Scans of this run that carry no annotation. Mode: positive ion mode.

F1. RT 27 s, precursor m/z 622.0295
184.9625;7%
245.9372;9%
267.9510;6%
269.9418;9%
287.9514;7%
289.9477;10%
290.9216;6%
291.9412;9%
331.9502;10%
333.9527;6%
374.9716;7%
393.9688;17%
411.9832;6%
413.9773;6%
415.9652;7%
455.9834;18%
475.9873;15%
477.9858;21%
494.0032;5%
540.0032;57%
558.0200;12%
622.0299;100%

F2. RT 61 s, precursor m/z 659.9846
189.0424;4%
194.9509;4%
214.9148;4%
232.9173;3%
250.9414;21%
254.9294;4%
255.0795;4%
267.0732;3%
267.9348;4%
330.0395;4%
359.1032;3%
408.0866;4%
411.9491;4%
423.1738;3%
423.9295;4%
445.1478;4%
528.8669;3%
534.5826;4%
657.3680;100%
657.9930;5%
658.3082;5%
658.3716;40%

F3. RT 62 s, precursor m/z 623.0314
269.9367;4%
287.9472;4%
289.9433;8%
329.9565;4%
331.9528;12%
351.9590;7%
353.9556;4%
373.9644;5%
393.9701;22%
395.9657;4%
413.9764;13%
415.9715;14%
455.9864;19%
457.9825;6%
475.9912;23%
477.9883;42%
478.9860;5%
540.0056;100%
541.0070;10%
558.0161;31%
559.0204;4%
623.0314;95%

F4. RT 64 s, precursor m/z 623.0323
287.9479;5%
289.9431;7%
291.9388;4%
329.9583;4%
331.9538;12%
333.9489;4%
351.9596;9%
353.9564;4%
393.9720;23%
395.9693;4%
413.9760;15%
415.9718;14%
455.9872;20%
457.9814;6%
475.9930;22%
477.9896;40%
478.9881;5%
540.0064;100%
541.0070;12%
558.0184;33%
559.0231;4%
623.0318;92%

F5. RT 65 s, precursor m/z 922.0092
225.0408;5%
301.1414;11%
336.9727;5%
493.2065;5%
515.5465;5%
517.8940;5%
545.4260;5%
703.0002;6%
727.1166;5%
736.9498;5%
755.0165;6%
762.8542;6%
768.8682;5%
789.9993;7%
914.6259;5%
922.0175;100%

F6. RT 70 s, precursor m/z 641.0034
238.1481;11%
291.1285;12%
377.1005;11%
409.9386;13%
426.2600;9%
432.0508;10%
451.1798;10%
454.0056;10%
541.9982;13%
581.9967;9%
600.3729;10%
602.0190;100%
641.0015;31%

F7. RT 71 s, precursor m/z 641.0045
154.9990;14%
252.1973;12%
387.9389;12%
406.9484;13%
423.1993;13%
444.9381;11%
524.0272;13%
526.8602;11%
540.0227;16%
544.9784;11%
602.0212;100%
602.9541;12%
603.0289;17%
619.9272;11%
637.9773;11%

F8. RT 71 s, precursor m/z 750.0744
114.0949;6%
129.0531;100%
132.9060;7%
133.9837;5%
147.0627;5%
334.9277;5%
376.9793;7%
393.8705;5%
426.9079;5%
439.1492;5%
493.9297;5%
566.8891;7%
601.9597;6%
602.0227;22%
603.0107;5%
622.0162;14%
644.0211;9%
658.0147;5%
705.9738;28%
706.9830;5%
713.9916;6%
727.2177;5%

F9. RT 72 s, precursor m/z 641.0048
175.0311;8%
208.0601;6%
243.1006;6%
255.1609;7%
300.9699;8%
309.9543;9%
341.0158;11%
419.1284;10%
452.9778;7%
505.0601;7%
519.9974;10%
540.0109;9%
553.2505;8%
563.0974;6%
582.0129;16%
602.0230;100%
603.0278;11%
619.9449;7%
639.1882;7%

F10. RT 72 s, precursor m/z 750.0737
127.0718;11%
129.0535;100%
175.0357;4%
309.9543;4%
344.9063;5%
385.1951;7%
443.2519;4%
586.5391;6%
602.0275;11%
622.0115;4%
622.0574;6%
644.0121;6%
677.9827;6%
705.9902;18%
707.0163;5%
708.0349;4%
713.9074;5%
724.0045;5%

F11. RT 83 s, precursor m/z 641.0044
233.1672;5%
248.9766;5%
344.0705;6%
411.0607;7%
470.0237;6%
505.1943;5%
509.8076;5%
520.0071;5%
520.8958;6%
521.9888;6%
540.0026;19%
582.0155;14%
583.0021;6%
601.6522;5%
602.0276;100%
603.0226;20%
619.9647;5%

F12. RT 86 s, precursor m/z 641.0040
244.0913;4%
323.0694;4%
329.9657;6%
367.7796;5%
455.9964;8%
460.0337;4%
466.8594;5%
518.0239;5%
531.9620;4%
539.9560;5%
541.0259;6%
541.9998;5%
548.9427;5%
554.5615;6%
587.8104;5%
601.9567;9%
602.0271;100%
603.0366;6%
617.9742;4%
641.0015;5%

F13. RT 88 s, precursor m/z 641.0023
297.1370;4%
320.9751;5%
334.9900;4%
364.9191;4%
374.9735;4%
408.8582;4%
473.2326;5%
522.0119;5%
540.0137;4%
582.0233;4%
602.0180;100%
602.8488;5%
603.0090;9%
603.0455;10%
622.0256;4%
641.0053;11%

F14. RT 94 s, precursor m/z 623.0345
269.9358;6%
287.9466;5%
289.9438;8%
290.9279;6%
331.9541;16%
333.9507;5%
351.9584;11%
353.9555;5%
373.9640;5%
393.9698;27%
395.9646;5%
413.9761;15%
415.9717;15%
455.9868;23%
457.9821;7%
475.9921;26%
477.9896;43%
478.9854;6%
540.0039;100%
541.0076;13%
558.0145;36%
623.0294;94%

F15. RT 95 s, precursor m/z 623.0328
269.9382;5%
287.9492;4%
289.9443;6%
290.9285;5%
311.9484;4%
331.9531;12%
351.9597;8%
353.9557;5%
393.9706;23%
395.9671;4%
413.9763;16%
415.9728;15%
455.9885;19%
457.9844;6%
475.9943;23%
477.9893;39%
478.9862;4%
540.0065;100%
541.0112;12%
558.0175;31%
559.0182;5%
623.0326;90%

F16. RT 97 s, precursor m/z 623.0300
269.9390;4%
287.9476;5%
289.9423;8%
290.9295;5%
329.9607;4%
331.9557;12%
333.9501;4%
351.9609;10%
353.9551;5%
373.9673;4%
393.9713;27%
413.9775;17%
415.9734;16%
455.9886;21%
457.9853;6%
475.9954;25%
477.9910;42%
478.9937;5%
540.0081;100%
541.0108;10%
558.0194;35%
623.0367;95%

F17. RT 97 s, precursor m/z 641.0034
129.0535;8%
318.8345;7%
388.0784;8%
403.2430;7%
416.9461;9%
473.2861;7%
477.9357;6%
487.4010;9%
518.0171;8%
540.0305;12%
602.0228;100%
603.0370;20%
604.0035;9%
641.0018;17%

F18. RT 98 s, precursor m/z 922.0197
243.0726;3%
301.1495;8%
500.0864;4%
623.0179;4%
644.0167;5%
677.9633;5%
764.1119;3%
806.7995;3%
807.9987;3%
922.0098;100%

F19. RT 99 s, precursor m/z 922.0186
185.0061;7%
234.9611;5%
239.1031;4%
252.1172;7%
277.1649;4%
301.1299;10%
305.0085;4%
338.1693;4%
377.4098;4%
552.5880;6%
563.1623;4%
563.9255;5%
565.9775;6%
601.9871;5%
619.0149;5%
644.9547;5%
663.9055;5%
730.9261;5%
731.0256;6%
740.9379;5%
790.0083;4%
922.0214;100%

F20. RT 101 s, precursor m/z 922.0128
172.0233;4%
203.1480;4%
301.1434;13%
303.1697;5%
317.1405;4%
344.1299;4%
408.3080;4%
496.9229;4%
509.1106;5%
545.1956;5%
576.5034;6%
584.7124;4%
585.2754;5%
615.8379;4%
668.3764;4%
677.9767;5%
720.8561;4%
789.9673;7%
922.0081;100%

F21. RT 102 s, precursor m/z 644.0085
175.0352;6%
250.9644;5%
266.9836;6%
331.9701;7%
371.9630;14%
374.0431;5%
381.9617;5%
393.9850;6%
413.0865;7%
456.0036;7%
481.0494;6%
498.0081;6%
518.0024;13%
520.0299;6%
557.9640;5%
582.0176;20%
583.0129;7%
602.0208;100%
603.0186;5%
622.0601;8%
637.9722;9%
644.0153;67%

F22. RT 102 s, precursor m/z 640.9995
188.0034;5%
317.9950;5%
342.9126;4%
343.1458;5%
381.1114;5%
414.8416;5%
414.9551;4%
455.9803;8%
537.9895;6%
538.1819;4%
540.0077;10%
541.1123;6%
582.0121;7%
602.0179;100%
603.0335;25%

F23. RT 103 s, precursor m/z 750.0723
127.0708;11%
128.0771;6%
129.0531;100%
129.1050;6%
130.0614;5%
408.0426;5%
440.7658;5%
541.0369;8%
580.5845;6%
602.0170;10%
622.0201;13%
644.0165;10%
675.9012;6%
678.0067;6%
705.9795;16%
706.8685;6%
706.9725;6%
708.9494;8%
723.9885;9%

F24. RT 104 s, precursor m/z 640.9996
245.9419;8%
248.9734;10%
345.1244;9%
350.1517;7%
371.0285;8%
376.9172;8%
401.0096;7%
438.9870;8%
522.1491;7%
530.8843;8%
540.0093;14%
583.0554;8%
602.0250;100%
603.0117;23%
604.0079;9%
622.0461;9%
637.9653;20%

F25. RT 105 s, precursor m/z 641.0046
206.9664;4%
207.1086;4%
336.8788;5%
436.8637;6%
457.0782;4%
475.9915;6%
477.9387;4%
500.9501;5%
518.0158;6%
539.9949;7%
540.0496;4%
540.9875;5%
577.9211;4%
582.0219;4%
583.0085;6%
601.9578;6%
602.0219;100%
603.0304;15%
621.0110;4%
638.0146;6%

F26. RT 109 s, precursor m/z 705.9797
120.9811;7%
133.0934;8%
169.0456;6%
414.9716;6%
539.9986;11%
549.0194;6%
562.0258;8%
571.9700;11%
582.0074;14%
593.9731;6%
595.9765;7%
599.9781;7%
602.0193;100%
603.0151;13%
603.0532;16%
622.0126;16%
637.9547;7%
644.0074;64%
645.0071;11%
677.9374;6%
685.9857;15%
705.9792;51%

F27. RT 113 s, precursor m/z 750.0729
127.0806;15%
129.0534;100%
130.0606;8%
164.9143;7%
198.9639;5%
390.9534;7%
407.0551;5%
466.1281;5%
539.9222;5%
582.0554;7%
595.2354;5%
600.1860;5%
602.0275;19%
603.0156;6%
621.9468;5%
622.0259;9%
644.0143;18%
677.9818;10%
705.9544;16%
705.9962;19%
723.9786;8%

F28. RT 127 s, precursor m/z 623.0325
269.9369;4%
287.9474;4%
289.9435;7%
290.9286;4%
291.9409;4%
331.9541;12%
333.9493;4%
351.9603;9%
353.9567;4%
373.9637;4%
393.9709;23%
413.9779;16%
415.9733;13%
455.9875;21%
457.9828;6%
475.9954;21%
477.9893;39%
478.9885;4%
540.0062;100%
541.0100;12%
558.0170;31%
623.0323;96%

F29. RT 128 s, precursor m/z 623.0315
125.9916;4%
269.9352;5%
289.9415;6%
290.9289;4%
291.9361;5%
331.9524;13%
351.9575;8%
353.9544;5%
373.9618;5%
393.9679;21%
395.9642;4%
413.9752;15%
415.9714;14%
455.9851;22%
457.9830;7%
475.9933;21%
477.9886;38%
478.9896;5%
540.0049;100%
541.0077;11%
558.0154;33%
623.0314;96%

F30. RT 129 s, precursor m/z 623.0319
204.9743;4%
287.9463;6%
289.9430;7%
290.9258;4%
291.9393;5%
331.9523;10%
351.9598;8%
353.9557;5%
373.9624;4%
393.9697;22%
413.9771;14%
415.9719;14%
455.9862;20%
457.9828;7%
475.9929;22%
477.9886;38%
478.9841;5%
540.0053;96%
541.0089;12%
558.0153;36%
559.0167;5%
623.0310;100%

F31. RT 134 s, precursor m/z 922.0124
132.0035;5%
150.0535;3%
247.1090;4%
281.2165;3%
301.1431;4%
453.9562;3%
454.9347;4%
622.0225;7%
631.9839;4%
644.0187;4%
705.9809;3%
709.3461;4%
789.9622;5%
790.6708;4%
922.0120;100%

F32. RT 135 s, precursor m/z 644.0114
191.9584;5%
288.9461;5%
297.9909;5%
332.0263;5%
373.9582;5%
393.9597;5%
455.9798;5%
473.8589;5%
475.9906;5%
521.9836;5%
538.0039;11%
539.9941;6%
562.0035;7%
563.0502;6%
582.0090;10%
602.0231;100%
603.0221;13%
619.9795;6%
622.0282;6%
637.9776;6%
639.9777;5%
644.0124;47%

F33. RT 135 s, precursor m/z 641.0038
176.1047;4%
233.0128;4%
355.2138;4%
371.9607;4%
386.1853;4%
415.9714;5%
419.9611;4%
455.9808;4%
538.0117;6%
540.0154;10%
562.0123;6%
581.9995;4%
602.0276;100%
603.0324;14%
603.9789;4%
617.9674;5%
622.0452;5%
641.0023;8%

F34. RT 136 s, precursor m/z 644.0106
207.0973;7%
227.9689;7%
289.9857;6%
314.0283;7%
326.0118;8%
407.0684;8%
435.8982;8%
459.9741;7%
495.1007;6%
510.8491;6%
518.0114;13%
538.0059;9%
540.0037;10%
542.0132;7%
582.0184;23%
597.9672;7%
602.0247;100%
603.0177;32%
604.0201;11%
637.9668;14%
639.9592;11%
644.0131;74%

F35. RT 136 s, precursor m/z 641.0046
151.9562;4%
328.0128;3%
328.9809;4%
373.9733;4%
391.9843;5%
426.2516;3%
453.1910;3%
455.9812;5%
457.9783;3%
478.0090;4%
499.0450;3%
539.9965;15%
553.1678;4%
561.8478;4%
582.0132;5%
597.9341;3%
602.0244;100%
603.0244;19%
622.0170;4%
630.9833;4%
641.0076;18%

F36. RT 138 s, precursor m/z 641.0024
183.9480;5%
260.0515;4%
303.9767;5%
355.1950;4%
369.0984;3%
415.9640;4%
454.9580;4%
456.0034;4%
477.9792;5%
538.0110;3%
540.0040;7%
550.1030;4%
582.0179;5%
583.0184;7%
601.8871;4%
602.0215;100%
602.3247;3%
602.9304;5%
603.0291;20%
604.0485;6%
622.0204;6%
641.0073;13%

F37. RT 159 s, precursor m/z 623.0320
269.9363;5%
287.9458;5%
289.9422;7%
291.9373;4%
331.9521;13%
333.9503;4%
351.9584;9%
353.9546;5%
393.9696;25%
395.9660;4%
413.9761;14%
415.9729;14%
455.9868;21%
457.9828;7%
475.9931;23%
477.9892;40%
478.9848;5%
540.0059;100%
541.0087;13%
558.0158;35%
559.0172;4%
623.0325;97%

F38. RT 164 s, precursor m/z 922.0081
208.1315;4%
288.9331;5%
291.1433;4%
295.1053;3%
298.9179;3%
301.0812;3%
301.1379;10%
303.2295;3%
315.9274;3%
413.2456;3%
455.0044;3%
541.2052;3%
546.9454;3%
622.0513;8%
628.9927;4%
789.9722;4%
861.8661;3%
922.0082;100%

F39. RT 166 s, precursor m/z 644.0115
350.9512;7%
371.9620;8%
393.9660;10%
435.9706;7%
477.9711;8%
518.0006;23%
521.9888;7%
524.8401;7%
538.0130;11%
540.0024;10%
540.9814;9%
542.0266;8%
562.0170;8%
582.0114;29%
583.0409;9%
602.0218;100%
603.0178;22%
604.0330;7%
622.0335;11%
637.9680;19%
638.9689;8%
644.0137;67%

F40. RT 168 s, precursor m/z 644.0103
168.0101;6%
186.9613;8%
259.0886;5%
325.9884;6%
332.9592;7%
351.3023;5%
455.9853;5%
518.0016;6%
518.9865;5%
538.0091;8%
540.0019;9%
541.9979;13%
542.9970;6%
559.2977;6%
562.0048;9%
582.0145;17%
583.0152;9%
602.0245;100%
603.0383;21%
620.0046;6%
637.9769;14%
644.0068;53%

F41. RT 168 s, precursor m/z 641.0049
203.0888;3%
256.9484;3%
300.9843;4%
309.2032;4%
333.1320;3%
344.1198;6%
357.8626;5%
398.1090;4%
423.0569;4%
435.9662;5%
518.0024;4%
520.0049;5%
539.9956;6%
578.0566;3%
581.9389;6%
582.0176;5%
601.9616;7%
602.0256;100%
603.0327;9%
630.9835;3%
637.9601;4%
640.9985;16%

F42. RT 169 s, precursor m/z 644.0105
140.0364;7%
160.0432;8%
205.1298;8%
227.1216;8%
271.9310;9%
277.0111;8%
331.9552;11%
351.9637;10%
393.9712;16%
435.9851;7%
441.0095;7%
455.9890;14%
480.0119;13%
517.9896;8%
540.0025;11%
562.0026;7%
582.0117;13%
602.0207;100%
603.0148;24%
622.0122;11%
642.0176;7%
644.0140;70%

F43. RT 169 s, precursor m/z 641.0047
96.0467;3%
183.0780;3%
221.1519;3%
286.1879;5%
300.9804;4%
301.2176;3%
309.7228;4%
311.9489;4%
357.1403;3%
392.9131;3%
398.9554;3%
410.8650;3%
413.9739;3%
455.9834;8%
477.9865;4%
518.0000;12%
540.0123;7%
540.9781;5%
582.0141;9%
602.0220;100%
603.0263;23%
640.9992;19%

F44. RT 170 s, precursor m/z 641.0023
115.0078;4%
124.0798;3%
129.1021;3%
168.9801;3%
388.0724;3%
391.9926;4%
393.9746;6%
455.9815;5%
479.9943;3%
517.9931;5%
518.0198;5%
521.9833;3%
538.0096;7%
540.0114;3%
574.2762;3%
582.0250;5%
588.7952;3%
602.0243;100%
603.0269;16%
604.0273;4%
619.9691;4%
640.9976;9%

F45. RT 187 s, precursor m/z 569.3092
99.0567;7%
102.0476;6%
110.0657;8%
121.0849;8%
155.0349;6%
179.1154;6%
180.9239;6%
207.0337;9%
223.0807;11%
233.1288;6%
276.9953;6%
293.1456;7%
297.1725;6%
347.0117;5%
357.2036;9%
369.0428;6%
392.1160;5%
394.9996;6%
403.1107;5%
403.9424;5%
475.1551;6%
569.3157;100%

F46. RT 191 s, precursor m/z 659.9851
103.0569;6%
136.0781;13%
198.1070;7%
263.0564;7%
276.1296;7%
279.1111;6%
286.1973;6%
317.1157;8%
321.1169;7%
331.2318;6%
333.1154;8%
363.1786;7%
438.1869;7%
455.2145;6%
518.0015;9%
540.0196;11%
562.0061;7%
581.9928;9%
602.0261;20%
622.0029;8%
657.3667;100%
658.3634;32%

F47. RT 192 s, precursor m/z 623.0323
289.9430;8%
290.9284;4%
331.9536;13%
333.9499;4%
351.9603;10%
352.9449;4%
353.9558;5%
373.9653;4%
393.9698;24%
395.9674;4%
413.9773;15%
415.9730;13%
455.9870;20%
457.9825;8%
475.9934;23%
477.9899;37%
478.9884;4%
540.0061;100%
541.0099;12%
558.0167;34%
559.0201;4%
623.0326;92%

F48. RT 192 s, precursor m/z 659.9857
120.9832;7%
129.1092;7%
143.1225;7%
165.0840;6%
169.0681;8%
187.0265;8%
221.0450;7%
261.0789;9%
355.9042;6%
387.8911;6%
414.2237;6%
456.1753;6%
480.9770;6%
494.0275;7%
582.0192;7%
602.0252;21%
603.0312;12%
640.9920;6%
641.5170;7%
657.2761;9%
657.3704;100%
658.3687;35%

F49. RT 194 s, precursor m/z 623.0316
289.9435;8%
290.9271;4%
329.9578;4%
331.9539;14%
333.9485;5%
351.9605;11%
353.9547;6%
373.9656;4%
393.9700;24%
395.9666;5%
413.9756;15%
415.9731;15%
455.9865;20%
457.9825;6%
475.9944;24%
477.9897;40%
478.9868;5%
540.0060;100%
541.0083;13%
558.0173;35%
559.0228;4%
623.0326;92%

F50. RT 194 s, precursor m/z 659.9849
136.0398;5%
145.1030;10%
209.1350;8%
211.0809;5%
233.1014;6%
263.1473;6%
273.1181;6%
285.1214;7%
297.1221;5%
331.0114;6%
337.0948;5%
369.9474;7%
413.0773;9%
519.9984;6%
540.0093;7%
597.1794;5%
602.0270;49%
603.0334;7%
609.0138;6%
657.1973;9%
657.3660;100%
658.3744;62%

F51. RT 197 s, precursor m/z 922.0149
228.1089;5%
231.0845;3%
287.0407;6%
288.9171;4%
300.1646;3%
301.1486;3%
323.9290;3%
324.6691;4%
341.0428;4%
357.9995;4%
376.0819;5%
439.1228;3%
510.1228;3%
524.6763;3%
551.3179;4%
592.1094;4%
622.0140;8%
636.7402;3%
644.0109;4%
677.9901;4%
815.0547;4%
922.0096;100%

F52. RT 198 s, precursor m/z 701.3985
136.0752;3%
143.1179;4%
205.0804;5%
216.1287;3%
233.0700;3%
239.0984;3%
261.0406;3%
281.0139;3%
285.9901;3%
293.0731;3%
356.0482;3%
455.4974;4%
539.9998;3%
568.9905;3%
582.9745;3%
602.0236;10%
622.0236;4%
625.9689;3%
644.0088;13%
647.2491;3%
699.0025;3%
701.3929;100%

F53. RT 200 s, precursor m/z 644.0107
189.0855;10%
282.1847;8%
413.3040;9%
477.9910;8%
495.2086;8%
518.0047;23%
537.9893;11%
542.0410;7%
562.0165;12%
582.0295;9%
597.9521;9%
600.1304;7%
602.0241;100%
603.0302;15%
604.0334;14%
617.9564;9%
619.9636;10%
622.0275;14%
637.9803;9%
639.9739;8%
642.0027;7%
644.0147;50%

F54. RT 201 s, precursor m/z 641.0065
112.0890;4%
294.1398;4%
312.9240;3%
337.2077;3%
359.1503;3%
363.9413;3%
437.0740;3%
441.1431;3%
517.9985;6%
520.0171;3%
538.0045;5%
540.0025;6%
540.0379;7%
547.2350;3%
582.0092;13%
583.0048;3%
597.0743;3%
600.2579;3%
602.0305;100%
603.0305;13%
604.0314;3%
640.9997;26%

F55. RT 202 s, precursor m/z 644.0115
113.0687;9%
149.1369;7%
177.1046;7%
226.1245;7%
226.1550;7%
246.0493;7%
371.9721;12%
435.9830;8%
440.6958;8%
453.9976;10%
455.9988;10%
518.0186;10%
539.9833;9%
582.0185;27%
583.0228;8%
584.0075;8%
602.0243;100%
603.0412;10%
617.9604;11%
626.2648;8%
639.9694;15%
644.0115;62%

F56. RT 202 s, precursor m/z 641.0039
222.1185;4%
231.1131;4%
254.1339;3%
266.0765;3%
309.9512;4%
331.2142;4%
340.1702;3%
353.1447;5%
416.2571;3%
455.9786;3%
473.9234;3%
518.0054;3%
537.0942;3%
538.0179;6%
540.0105;7%
541.9993;3%
572.0706;3%
582.0160;8%
602.0190;100%
603.0201;13%
622.0213;4%
641.0069;13%

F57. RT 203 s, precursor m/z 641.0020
124.0855;4%
170.0155;6%
193.1174;4%
211.1055;4%
230.1061;4%
234.0972;4%
266.1512;5%
393.9690;5%
418.0611;4%
469.0298;4%
477.9858;5%
508.5179;5%
540.0081;7%
541.0267;5%
561.9934;4%
582.0071;8%
602.0251;100%
603.0313;16%
604.0124;5%
623.0386;4%
631.0197;4%
641.0048;11%

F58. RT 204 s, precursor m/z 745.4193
130.0683;8%
133.0688;6%
210.0832;6%
268.1814;6%
271.1843;9%
273.0168;6%
285.1364;7%
324.1726;6%
379.1617;6%
385.2055;6%
416.2126;6%
466.0302;8%
529.3721;6%
551.0161;6%
570.3007;8%
602.0190;16%
622.0304;11%
623.0176;6%
664.0282;18%
705.9794;22%
732.0458;6%
745.4211;100%

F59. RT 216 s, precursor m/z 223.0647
119.9606;38%
135.0496;38%
137.0117;23%
142.0030;26%
147.0298;31%
149.0249;73%
150.0302;35%
166.9885;29%
167.9937;28%
171.0172;70%
173.9754;26%
175.0405;24%
186.9990;22%
191.0028;88%
192.7798;22%
203.0217;27%
203.0395;30%
206.9956;27%
207.0333;100%
207.1002;25%
208.0374;34%
209.0088;27%

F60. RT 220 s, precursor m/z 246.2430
106.0884;4%
109.0908;4%
116.0582;5%
126.0697;5%
131.0867;5%
150.9617;5%
158.0952;5%
167.0061;5%
175.0293;4%
184.2088;6%
185.1315;5%
186.0622;4%
186.9814;9%
186.9951;12%
198.1499;5%
199.0300;5%
219.0784;5%
221.0670;4%
228.2295;20%
229.2325;6%
236.2382;4%
246.2414;100%

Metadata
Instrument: maXis
Method: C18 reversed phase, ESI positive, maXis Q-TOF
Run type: blank
Study: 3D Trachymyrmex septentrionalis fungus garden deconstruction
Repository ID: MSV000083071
